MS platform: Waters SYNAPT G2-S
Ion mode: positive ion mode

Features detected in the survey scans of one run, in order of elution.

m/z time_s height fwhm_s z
483.2471 242 9.5e3 26 -
518.2612 242 7.9e3 33 1
548.3089 242 6.2e3 26 1
462.2973 242 6.1e3 54 -
499.2207 242 6.0e3 26 1
844.5223 242 5.7e3 21 -
476.2732 242 5.7e3 26 1
504.3014 242 5.5e3 47 1
487.2770 242 4.1e3 26 -
547.2195 242 3.8e3 35 1
664.3429 242 3.4e3 30 -
530.2030 242 3.3e3 21 -
516.2462 242 3.1e3 35 -
578.2012 242 2.9e3 33 -
114.0663 242 2.7e3 17 -
458.4702 242 2.6e3 258 -
514.2293 242 2.4e3 16 -
506.2619 242 2.1e3 30 -
460.2809 242 2.1e3 56 -
486.5014 242 1.7e3 275 -
724.0988 242 1.7e3 38 -
288.2160 242 1.6e3 21 -
710.1220 242 1.6e3 26 -
309.2191 242 1.5e3 93 -
340.2922 242 1.4e3 47 -
515.5360 242 1.3e3 194 -
220.1326 242 1.2e3 30 -
522.2548 242 1.1e3 33 -
113.0345 246 9.7e3 21 -
485.2620 246 5.6e3 21 1
796.5229 246 5.0e3 21 -
503.2562 246 4.9e3 51 -
531.2457 246 4.6e3 30 -
343.0445 246 4.6e3 21 -
507.2461 246 4.4e3 26 -
820.5207 246 4.1e3 35 1
565.3257 246 3.9e3 54 -
501.2343 246 3.9e3 51 -
527.0901 246 3.7e3 16 -
431.2751 246 3.5e3 16 -
523.2200 246 3.5e3 43 1
588.3391 246 3.1e3 42 1
546.2918 246 3.0e3 71 -
452.2779 246 2.8e3 106 -
305.0138 246 2.7e3 21 -
708.1234 246 2.4e3 46 -
609.2931 246 2.2e3 30 -
532.3340 246 2.1e3 38 -
687.3119 246 2.0e3 25 -
642.3591 246 1.8e3 21 -
798.5321 246 1.6e3 54 -
289.0398 246 1.5e3 16 -
634.1924 246 1.2e3 80 -
596.2080 251 3.3e3 47 -
522.2789 251 2.9e3 128 -
267.0580 251 2.8e3 16 -
590.3579 251 2.1e3 30 -
540.3648 251 1.8e3 26 -
726.0962 251 1.6e3 30 -
688.1961 251 1.4e3 194 -
824.5553 251 1.1e3 51 -
311.2592 251 9.5e2 30 -
538.2381 255 4.0e3 47 1
166.0730 255 2.8e3 22 -
522.2623 255 1.8e3 47 -
574.3494 260 8.7e3 22 1
632.4009 260 5.1e3 22 -
395.2546 260 3.8e3 30 1
420.2192 260 3.6e3 33 1
254.1174 260 3.3e3 30 -
167.0850 260 1.7e3 38 -
462.2356 260 1.6e3 85 -
520.2326 260 1.5e3 52 -
255.1741 260 1.4e3 25 -
300.1260 260 1.3e3 43 -
321.2483 260 1.3e3 51 -
156.0922 260 1.2e3 26 -
380.1878 260 1.1e3 38 -
175.1115 260 9.7e2 26 -
462.3552 263 5.8e3 21 -
179.0854 263 4.2e3 26 -
155.0851 263 3.5e3 30 -
142.0770 263 2.7e3 25 -
178.0776 263 2.5e3 25 -
129.0692 263 1.6e3 26 -
251.1788 263 1.6e3 59 -
194.1092 263 1.6e3 35 -
408.2183 263 1.6e3 42 -
444.2547 263 1.5e3 35 -
761.4674 263 1.4e3 30 -
168.0808 263 1.4e3 85 -
316.1576 263 1.3e3 30 -
185.0961 263 1.2e3 68 -
281.1887 263 1.2e3 21 -
170.1082 263 7.8e2 25 -
500.2865 268 6.1e3 33 -
198.9676 268 2.5e3 21 -
135.0665 268 2.0e3 21 -
137.2851 268 1.4e3 21 -
180.0893 268 1.2e3 21 -
